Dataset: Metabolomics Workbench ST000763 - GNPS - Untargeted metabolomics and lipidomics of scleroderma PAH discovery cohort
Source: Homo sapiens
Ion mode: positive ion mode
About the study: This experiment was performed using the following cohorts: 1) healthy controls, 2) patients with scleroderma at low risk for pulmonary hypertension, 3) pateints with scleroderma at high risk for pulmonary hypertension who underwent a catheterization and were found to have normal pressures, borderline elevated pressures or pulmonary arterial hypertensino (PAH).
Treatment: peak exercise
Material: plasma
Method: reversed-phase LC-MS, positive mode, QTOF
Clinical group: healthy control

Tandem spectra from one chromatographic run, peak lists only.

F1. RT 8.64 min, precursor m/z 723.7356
strong (>30%): 88.1135 618.6185 723.7321
medium (5-30%): 264.2685 624.6301 636.6266
weak (<5%): 282.2801 370.3525 600.6099 606.6201

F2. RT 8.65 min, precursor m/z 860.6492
strong (>30%): 825.6984 860.6456
medium (5-30%): 385.2743 476.3867 547.4716
weak (<5%): 545.4667 597.4865 719.6337 756.5764 800.4406

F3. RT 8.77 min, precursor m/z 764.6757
strong (>30%): 764.6773
medium (5-30%): 100.1130 579.5355
weak (<5%): 88.1137 102.1291 306.2794 361.2713 533.4597 665.6548 729.6088

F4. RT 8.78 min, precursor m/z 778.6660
strong (>30%): 743.6172 778.6669
medium (5-30%): 88.1127 221.0480 473.3269 761.6348
weak (<5%): 461.2969 547.4713 713.5718 725.6115

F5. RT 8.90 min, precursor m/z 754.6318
strong (>30%): 672.6239 754.6295
medium (5-30%): 713.3863
weak (<5%): 102.1281 713.5626

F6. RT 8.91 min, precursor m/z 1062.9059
strong (>30%): 672.6273 1045.8365 1062.8971
medium (5-30%): 308.2954 310.3089 413.2645 638.5616
weak (<5%): 311.3132 637.5466 640.5740

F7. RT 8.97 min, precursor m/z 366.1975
strong (>30%): 88.1133 279.0929
medium (5-30%): 201.0466
weak (<5%): 100.1167 222.0926 223.1105 282.1811 306.0629 331.2404 349.3023

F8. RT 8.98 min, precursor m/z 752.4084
strong (>30%): 653.6609 711.3770
medium (5-30%): 88.1122 635.6536 647.6503 652.6547 752.4089
weak (<5%): 634.6475 646.6472 665.6530

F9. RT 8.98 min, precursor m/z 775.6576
strong (>30%): 658.6497 775.6484
medium (5-30%): 59.0621 262.2509 445.2046 674.6320 676.6644 715.4504
weak (<5%): 640.6309 674.6627

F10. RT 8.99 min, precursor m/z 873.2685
strong (>30%): 873.2609
medium (5-30%): 59.0628 184.0737 786.5808 786.6024
weak (<5%): 785.5966 786.6375 813.4138 813.5728 815.6877

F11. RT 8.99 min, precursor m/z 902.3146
strong (>30%): 902.3176
medium (5-30%): 59.0641 88.1126 184.0742 629.4552 815.6191 815.6514 815.6874 843.6231 867.7369

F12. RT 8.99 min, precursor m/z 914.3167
strong (>30%): 879.7402
medium (5-30%): 597.4844 599.4995 601.5135 854.6481 897.7431 914.3264
weak (<5%): 601.5381 617.5132 674.6532

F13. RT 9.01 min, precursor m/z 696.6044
strong (>30%): 581.5366 678.6729
medium (5-30%): 369.3498 397.3304 439.3798 563.5055 579.5288 634.6506 660.6607 661.6058

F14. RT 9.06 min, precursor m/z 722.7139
strong (>30%): 722.7130
medium (5-30%): 59.0631 425.3623 623.6502
weak (<5%): 423.3430 463.3763 521.4573 607.5649 622.6459 646.6508

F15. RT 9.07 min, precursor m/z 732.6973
strong (>30%): 732.6970
medium (5-30%): 88.1129
weak (<5%): 184.0733 369.3527 370.3535 371.3605 547.3201 645.6067 646.6498 697.6021

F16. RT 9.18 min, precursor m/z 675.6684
strong (>30%): 360.3511 640.6270
medium (5-30%): 642.2857 642.6677 658.6389 675.6647
weak (<5%): 281.2843 638.5872 641.6893 642.0879

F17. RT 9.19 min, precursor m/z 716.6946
strong (>30%): 716.6917
medium (5-30%): 59.0627
weak (<5%): 714.3895

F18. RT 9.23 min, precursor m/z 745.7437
strong (>30%): 88.0770 88.1135
weak (<5%): 184.0729 687.5645 741.6248

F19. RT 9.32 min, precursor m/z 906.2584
strong (>30%): 906.2585
medium (5-30%): 355.0700 429.0866
weak (<5%): 207.0324 221.0838 281.0511 295.1037 341.0177 503.1042 889.2291

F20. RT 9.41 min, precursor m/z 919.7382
strong (>30%): 919.7286
medium (5-30%): 601.5145 602.5216 604.5359 884.7775
weak (<5%): 600.5093 603.5356 859.5976 902.7863

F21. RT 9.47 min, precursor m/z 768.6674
strong (>30%): 768.6674
medium (5-30%): 151.0767 751.6396
weak (<5%): 184.0721 191.1056 205.1218 465.3680 523.4599 601.4969 627.5306

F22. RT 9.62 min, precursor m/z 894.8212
strong (>30%): 575.5050 577.5178 579.5334 596.4720 597.4835 598.4869 599.4921 603.5367 877.7170
medium (5-30%): 859.7672

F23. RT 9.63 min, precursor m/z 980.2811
strong (>30%): 980.2753
medium (5-30%): 281.0528 355.0716 429.0877 503.1054 963.7227
weak (<5%): 221.0849 341.0196 655.5086 822.6623

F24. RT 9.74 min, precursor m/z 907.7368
strong (>30%): 822.6636 847.6351
medium (5-30%): 59.0622 88.1125 597.4849 603.5354 847.6915 848.6378 849.6959 890.7296

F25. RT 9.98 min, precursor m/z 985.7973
strong (>30%): 88.1126 900.7132 903.7300 925.7139 927.7319
medium (5-30%): 59.0621 325.2065 926.6823 941.7269
weak (<5%): 639.4946

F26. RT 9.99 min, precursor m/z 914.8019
strong (>30%): 603.5356 914.7907
medium (5-30%): 88.1131 601.5156 897.7557
weak (<5%): 577.5204 599.5019 605.5514 615.4997 627.5362

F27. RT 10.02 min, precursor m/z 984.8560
strong (>30%): 902.7256 984.8418
medium (5-30%): 899.7152 926.7366
weak (<5%): 88.1126 625.5190 651.5208 901.7371 967.7866

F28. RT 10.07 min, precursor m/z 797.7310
strong (>30%): 797.7339
medium (5-30%): 496.4396 497.4445 498.4490 522.4571 523.4641 524.4688 579.5222 580.5297 608.5635

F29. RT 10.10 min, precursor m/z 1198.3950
strong (>30%): 1198.3926
medium (5-30%): 88.1121
weak (<5%): 88.0723 551.5078 676.3442 903.7062 952.7487

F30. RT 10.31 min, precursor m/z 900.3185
strong (>30%): 577.5188 578.5233 579.5259 626.5232
medium (5-30%): 576.5077 600.5074 601.5147 627.5272 882.7636 883.7670

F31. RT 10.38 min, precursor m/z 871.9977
strong (>30%): 549.4839 551.5056 575.5001 575.5215 577.5333 578.5279 784.5900 854.8438
medium (5-30%): 603.5375 854.7927

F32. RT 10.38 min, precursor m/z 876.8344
strong (>30%): 575.5037 576.5067 577.5109 578.5217 579.5249 602.5226 603.5255 859.7669
medium (5-30%): 601.5198 605.5419

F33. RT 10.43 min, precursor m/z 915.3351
strong (>30%): 610.8724 611.8795 915.3330
medium (5-30%): 612.8853 613.8906
weak (<5%): 609.8680 614.8959 896.8751 905.7566

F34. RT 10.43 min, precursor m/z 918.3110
strong (>30%): 613.8906
medium (5-30%): 612.8839 614.8961

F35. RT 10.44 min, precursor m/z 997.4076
strong (>30%): 88.1135 997.4113
weak (<5%): 88.0774 89.1152 100.1144 102.1280 601.5165 602.5069 931.7947 962.6931

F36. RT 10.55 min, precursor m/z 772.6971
strong (>30%): 772.6979
medium (5-30%): 100.1121 343.1971
weak (<5%): 83.0867 184.0717 344.1921 369.3533 370.3519 770.2266

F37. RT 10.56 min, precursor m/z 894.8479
strong (>30%): 894.8400
medium (5-30%): 88.1141 551.4974 577.3837 623.5006 829.6636 855.7275 859.7119 877.7289
weak (<5%): 859.6900

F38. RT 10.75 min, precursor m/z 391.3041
strong (>30%): 149.0232
medium (5-30%): 167.0339 279.1601
weak (<5%): 71.0873 113.1338 261.1490

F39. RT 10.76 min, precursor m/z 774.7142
strong (>30%): 774.7090
medium (5-30%): 100.1125 346.2219
weak (<5%): 184.0726 370.3464 757.7960

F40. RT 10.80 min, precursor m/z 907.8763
strong (>30%): 577.5190 578.5228 605.5428 606.5487 607.5602 608.5660 633.5795 634.5844
medium (5-30%): 604.5373 609.5732

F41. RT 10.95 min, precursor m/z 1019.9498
strong (>30%): 369.3515 1019.9487
medium (5-30%): 937.8186
weak (<5%): 370.3555 651.6165 731.6753 737.6937

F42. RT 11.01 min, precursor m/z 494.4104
strong (>30%): 102.1283 103.1323 494.4137
medium (5-30%): 88.1139 104.1350 477.3016

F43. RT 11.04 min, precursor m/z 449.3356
strong (>30%): 59.0624
medium (5-30%): 88.1127 102.1291 336.2068 350.3380 362.2295 366.2052 366.2484 407.1913
weak (<5%): 102.1187

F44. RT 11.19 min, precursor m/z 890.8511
strong (>30%): 591.5697 593.5828 617.5839 890.8470
medium (5-30%): 575.5002 589.5551 603.5389 619.5998 645.6163 873.8290

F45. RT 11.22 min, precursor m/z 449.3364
strong (>30%): 59.0636 449.3401
medium (5-30%): 102.1287 350.3412
weak (<5%): 88.1155 211.1263 265.1454 348.1921 362.2085 366.2003

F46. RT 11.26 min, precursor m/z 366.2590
strong (>30%): 88.1126 279.0944 366.2640
medium (5-30%): 201.0448 331.2437
weak (<5%): 102.1305 223.1072 282.1423 282.1812 283.1797

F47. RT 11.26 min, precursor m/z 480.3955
strong (>30%): 88.1131 89.1161 480.3950
weak (<5%): 90.1221 372.9766 379.2402 393.2505 463.3809

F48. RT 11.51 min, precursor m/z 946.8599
strong (>30%): 649.5895 946.8526
medium (5-30%): 647.5718
weak (<5%): 369.3514 647.6281 929.8466

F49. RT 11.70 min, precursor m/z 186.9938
strong (>30%): 104.9930 127.9554 169.9652 186.9938
medium (5-30%): 145.0967 145.9635
weak (<5%): 84.0827 85.9462 113.9439 113.9756

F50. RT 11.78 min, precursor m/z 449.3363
strong (>30%): 59.0628 449.3421
weak (<5%): 88.1127 102.1274 350.3437 366.2195

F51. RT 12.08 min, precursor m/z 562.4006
strong (>30%): 562.3996
medium (5-30%): 88.1135
weak (<5%): 102.1305 413.2586 414.2740 479.2527 479.2877 482.4015 502.1567 545.3798

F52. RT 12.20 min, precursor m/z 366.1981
strong (>30%): 88.1124 279.0934 366.1995
medium (5-30%): 201.0457
weak (<5%): 223.1069 282.1816 283.1762 324.1938 331.2509

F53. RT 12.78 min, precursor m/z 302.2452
strong (>30%): 88.1130 302.2427
medium (5-30%): 102.1292 180.9788 181.9807 215.1566 241.9143 242.0345 267.1962 285.2026

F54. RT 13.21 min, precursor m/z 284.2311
strong (>30%): 88.1129 284.2305
medium (5-30%): 127.0856 183.1127 197.1312 199.1812 201.1606 239.1451 267.1465
weak (<5%): 267.1821

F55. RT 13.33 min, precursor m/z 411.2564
strong (>30%): 88.1138 310.1792 324.1918 329.2448
medium (5-30%): 102.1276 128.9539 324.2123 350.9507 351.0098 394.2917

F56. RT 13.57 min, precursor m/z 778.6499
strong (>30%): 743.6212 778.6552
medium (5-30%): 221.0478 461.2936 473.3302 725.6109 761.6283
weak (<5%): 116.1428 713.5696 760.6469

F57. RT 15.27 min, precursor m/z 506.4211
strong (>30%): 116.1437 506.4226
medium (5-30%): 88.1131
weak (<5%): 102.1287

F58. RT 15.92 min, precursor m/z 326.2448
strong (>30%): 88.1132 326.2467
medium (5-30%): 89.1153 239.1494 265.9576 265.9894 309.2264
weak (<5%): 183.1087 225.1203 284.1893

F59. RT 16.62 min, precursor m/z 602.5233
strong (>30%): 88.1130 602.5183
weak (<5%): 88.0771 212.1167 417.2654 525.2169

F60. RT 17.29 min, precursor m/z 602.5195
strong (>30%): 88.1131 602.5131
weak (<5%): 88.0770 417.2556 480.8540 525.2118 537.2601

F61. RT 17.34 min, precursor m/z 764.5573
strong (>30%): 102.1284 579.5338
medium (5-30%): 88.1137 413.2658 617.1830 728.4705

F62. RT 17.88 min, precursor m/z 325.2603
strong (>30%): 88.1134 325.2645
medium (5-30%): 84.0827 127.0872 196.1431 208.1680 223.1080 238.1579 242.1856 308.2596

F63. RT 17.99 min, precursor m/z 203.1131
strong (>30%): 82.9992 101.0089 143.0547 203.1133
medium (5-30%): 111.0047 128.9539 143.0215 161.0966 161.9718 186.1205

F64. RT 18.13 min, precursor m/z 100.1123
strong (>30%): 55.0578 83.0874 100.1138
weak (<5%): 53.0420

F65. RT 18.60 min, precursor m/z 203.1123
strong (>30%): 82.9989 101.0090 143.0563 203.1126
medium (5-30%): 102.0945 143.0177 143.0341 162.0321 173.1063 186.1206

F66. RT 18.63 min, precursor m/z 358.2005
strong (>30%): 256.9647 341.0946
medium (5-30%): 358.2020
weak (<5%): 88.1131 152.0618 229.0436 297.9973
